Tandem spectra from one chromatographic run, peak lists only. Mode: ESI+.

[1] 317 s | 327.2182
91.021 3
93.037 3
95.053 4
105.039 8
107.055 9
109.071 4
119.056 7
121.073 5
131.058 7
133.075 6
135.089 3
143.059 3
145.075 7
147.092 5
157.078 4
159.094 5
171.095 5
173.112 4
183.096 6
185.110 4
199.127 3
211.127 4
213.142 4
227.162 4
309.206 11
325.174 4
325.199 4
327.219 100

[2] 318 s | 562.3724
72.991 1
86.063 2
104.076 63
105.039 1
105.080 5
107.055 1
109.073 1
121.072 1
125.068 1
132.074 25
133.077 2
145.076 1
149.075 1
159.093 1
165.067 1
173.107 1
178.086 9
179.091 1
189.108 1
215.042 1
234.116 1
252.129 1
311.181 1
327.218 1
343.203 1
385.266 1
389.157 1
562.373 100

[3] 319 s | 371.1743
81.034 3
91.021 5
93.036 5
95.017 3
95.054 3
107.057 3
109.033 4
119.058 4
121.075 3
133.039 3
133.073 4
135.054 3
145.076 5
149.075 5
159.055 4
159.095 3
161.072 5
173.072 5
173.109 5
175.090 3
181.100 16
187.090 5
197.111 3
225.148 3
313.200 3
327.153 3
339.181 4
369.194 100

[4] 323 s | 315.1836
81.036 35
91.022 57
93.037 67
95.053 37
105.039 100
107.055 66
119.056 92
121.072 82
129.042 34
131.058 78
133.074 77
143.059 70
145.076 87
147.055 38
147.091 45
149.070 57
156.069 36
157.077 70
159.093 73
161.072 59
163.051 35
169.078 63
171.094 57
173.110 39
177.069 67
183.095 52
195.096 42
197.112 39

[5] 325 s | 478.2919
136.046 4
146.983 9
150.063 3
204.116 2
205.123 2
218.133 13
219.138 4
272.185 2
273.194 2
286.203 2
334.171 1
352.254 4
354.267 81
355.270 18
356.273 3
403.244 22
404.251 16
405.250 5
406.254 1
412.277 2
416.252 7
417.257 1
418.263 3
419.275 1
434.235 3
435.237 1
476.276 3
478.292 100

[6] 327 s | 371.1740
81.035 1
93.037 1
95.017 1
97.034 1
107.055 2
109.036 1
119.055 1
129.041 1
131.061 1
133.074 1
135.052 1
143.061 2
145.075 2
147.055 1
151.083 1
155.060 1
159.012 1
161.072 1
173.110 1
175.087 1
187.125 1
241.142 1
299.149 23
300.150 3
314.174 2
343.174 2
369.194 14
371.174 100

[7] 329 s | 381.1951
93.037 8
95.054 8
119.056 5
121.072 5
131.059 6
133.074 14
135.089 7
144.066 4
145.077 6
147.091 7
157.078 7
159.092 11
161.110 8
163.050 6
171.094 6
173.109 8
185.110 7
213.147 5
225.145 5
321.172 34
322.177 5
323.184 6
339.182 100
340.184 28
341.190 7
357.193 5
379.323 11
381.196 28

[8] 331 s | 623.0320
289.929 5
311.185 4
323.187 5
325.201 4
331.943 7
351.950 7
353.948 4
373.954 4
393.962 18
413.971 11
415.965 11
455.982 13
457.980 4
475.989 18
477.985 30
478.982 4
540.004 75
541.007 10
558.015 25
623.031 100

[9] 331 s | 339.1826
81.036 4
95.053 7
105.039 9
107.056 12
109.071 5
119.056 16
121.074 5
123.052 5
123.089 5
131.057 9
133.073 7
137.070 4
143.059 4
145.076 5
147.091 7
149.070 5
159.092 9
161.073 5
161.109 5
171.094 5
173.068 4
175.092 6
175.126 4
180.074 5
187.090 4
201.108 5
337.165 6
339.182 100

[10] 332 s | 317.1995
81.036 36
91.022 40
93.038 64
95.053 44
105.039 74
107.055 71
109.071 34
119.057 100
121.073 50
131.058 61
133.074 91
135.054 33
135.090 36
143.060 37
145.075 83
147.055 32
147.092 47
149.072 37
157.077 57
159.093 71
161.072 66
161.108 32
169.078 30
171.094 42
173.110 36
175.088 43
177.069 42
183.095 33

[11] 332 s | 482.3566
86.063 12
98.952 1
104.076 100
105.080 7
124.972 27
166.039 4
180.077 3
184.052 89
185.055 6
189.082 2
341.168 3
359.180 4
464.345 1
482.356 63

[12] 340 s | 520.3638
150.033 4
168.046 13
336.316 100
337.319 25
338.322 3
460.340 2

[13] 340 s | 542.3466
133.073 2
136.047 5
146.984 6
150.065 3
189.082 2
206.132 2
220.148 4
358.298 57
359.178 2
359.245 3
359.301 17
360.310 5
376.314 2
407.277 12
408.284 11
409.287 4
418.323 58
419.324 17
420.329 3
467.299 12
468.306 11
469.301 2
480.310 2
482.323 63
483.327 18
484.320 5
485.322 2
542.346 100

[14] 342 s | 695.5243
107.055 8
149.071 9
173.110 8
177.069 9
315.182 10
321.169 10
325.203 12
339.183 57
340.186 13
341.199 15
343.214 10
355.177 12
355.213 15
357.193 17
358.199 11
359.178 10
359.206 8
359.246 100
360.205 8
360.249 27
371.178 7
371.209 8
373.190 11
373.222 11
375.173 10
381.195 37
692.421 21
693.430 38

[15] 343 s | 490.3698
72.992 1
86.063 1
95.053 2
97.069 1
104.076 73
105.079 4
109.071 1
123.088 1
132.075 21
133.077 2
239.220 7
252.129 1
257.233 1
313.261 16
314.266 3
331.274 1
432.248 6
433.248 2
488.273 1
490.370 100

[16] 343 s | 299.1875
81.036 52
93.037 71
95.017 47
95.053 50
105.039 100
107.055 87
109.035 51
119.057 85
121.073 58
131.058 83
133.074 91
135.053 49
135.090 39
143.060 74
145.075 99
147.091 57
149.071 81
157.078 60
159.093 73
161.072 61
163.088 85
169.077 49
171.094 62
173.074 45
175.089 96
185.111 50
187.091 47
197.112 50

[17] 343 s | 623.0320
289.930 4
325.201 4
331.942 8
351.952 6
393.963 14
413.970 10
415.965 8
455.983 15
457.978 4
475.989 16
477.985 30
540.003 78
541.006 8
558.015 26
623.032 100

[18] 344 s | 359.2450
81.036 6
93.038 12
95.054 10
105.039 15
107.055 9
119.057 12
121.072 10
131.058 11
133.074 14
143.060 14
145.075 15
147.055 6
147.090 19
149.071 6
155.061 7
157.077 19
159.093 14
169.077 10
171.093 10
183.094 12
185.110 8
197.113 9
211.131 6
253.177 9
339.182 16
357.194 12
357.232 7
359.246 100

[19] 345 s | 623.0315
154.986 8
252.972 6
287.936 4
289.929 5
329.947 4
331.943 8
351.950 6
353.946 4
393.964 17
413.970 11
415.967 10
455.982 15
457.978 5
475.990 16
477.985 29
540.004 77
541.006 8
558.016 25
623.032 100

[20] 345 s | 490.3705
72.991 1
85.067 1
86.063 2
95.054 2
104.076 64
105.081 3
107.058 1
109.070 1
119.056 1
132.075 23
133.075 3
135.089 1
145.075 1
159.093 1
239.220 6
252.130 1
257.229 1
313.262 15
314.265 1
331.273 1
341.167 1
359.175 2
375.180 2
431.228 1
432.247 4
433.246 2
488.265 1
490.370 100

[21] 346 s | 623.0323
98.953 4
154.986 11
234.960 4
252.971 8
269.922 5
289.929 7
291.926 4
325.203 5
329.946 4
331.943 12
351.950 8
353.948 4
373.955 4
393.962 20
395.958 4
413.969 14
415.966 13
455.983 18
457.978 6
475.990 20
477.984 38
540.004 90
541.007 11
558.015 31
623.032 100

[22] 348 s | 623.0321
154.986 5
252.971 4
269.924 4
287.936 4
289.929 5
331.944 8
351.949 7
353.946 4
393.963 18
413.970 12
415.965 10
455.983 17
457.978 5
475.991 18
477.985 34
540.004 87
541.006 11
558.015 28
559.018 4
623.032 100

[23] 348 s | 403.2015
81.035 5
84.994 24
93.036 6
119.055 7
132.061 5
133.074 7
143.060 4
145.075 5
149.071 5
159.093 6
205.067 5
233.060 10
251.109 8
283.251 15
329.162 22
341.198 6
347.173 7
349.189 8
357.161 5
371.175 100
372.178 17
373.185 11
387.207 25
400.333 18
401.220 16
401.258 5
401.336 7
403.203 48

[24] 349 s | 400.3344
81.034 1
84.995 100
85.067 1
85.998 5
93.037 2
95.054 1
105.038 2
107.054 1
109.036 1
109.070 2
131.058 1
133.075 1
144.076 16
145.076 3
157.076 2
159.092 1
173.110 1
183.096 1
185.108 1
211.126 1
239.219 7
240.223 1
257.232 3
341.258 22
342.262 5
365.315 1
371.172 2
400.335 97

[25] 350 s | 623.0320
289.931 5
331.942 8
351.950 6
393.963 18
413.970 11
415.966 10
455.982 16
457.978 4
475.989 17
477.985 29
540.004 78
541.007 10
558.015 24
623.032 100

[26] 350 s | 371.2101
95.052 7
105.039 8
119.056 9
121.037 5
121.073 6
124.992 32
131.057 7
133.073 13
135.088 5
145.077 7
147.091 4
149.073 5
157.076 5
171.096 5
173.110 5
175.085 5
181.083 5
183.096 7
197.110 5
199.128 6
269.174 12
327.219 7
328.219 5
329.195 4
329.235 37
330.240 9
369.195 89
371.210 100

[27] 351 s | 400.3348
83.051 1
84.995 100
85.998 5
95.053 3
109.071 1
123.089 1
129.050 1
133.074 1
144.076 15
145.077 2
151.087 1
157.077 2
159.092 1
239.220 7
257.232 2
341.259 18
342.262 3
400.335 72

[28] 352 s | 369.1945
93.038 5
95.055 5
105.038 6
107.053 7
119.056 5
121.041 3
121.072 3
123.052 5
129.042 3
131.057 7
133.072 5
137.068 3
143.059 4
145.074 7
147.092 8
157.078 3
159.094 7
171.093 9
177.064 3
183.097 3
184.053 4
323.172 3
327.218 12
329.231 6
339.186 5
341.195 5
367.215 4
369.195 100

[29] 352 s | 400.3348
81.035 1
84.995 100
85.066 1
85.999 4
95.054 3
97.068 1
105.040 1
107.055 2
109.071 3
119.057 1
129.051 2
144.076 11
145.079 3
157.078 1
159.096 1
167.064 1
197.112 2
239.220 6
257.226 1
341.257 16
342.264 3
365.314 1
400.335 66

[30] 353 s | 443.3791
70.028 8
81.035 3
97.044 4
105.042 4
107.055 3
115.057 100
116.041 28
117.045 5
121.073 5
125.031 4
131.058 4
133.070 12
141.039 9
145.076 4
158.056 7
161.073 3
173.109 4
183.095 3
341.235 3
385.226 16
407.356 9
408.339 11
409.343 4
410.259 6
425.363 6
426.354 10
441.253 6
443.377 6

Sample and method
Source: Lobophytum sp.
MS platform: maXis
Run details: material: soft coral extract
Title: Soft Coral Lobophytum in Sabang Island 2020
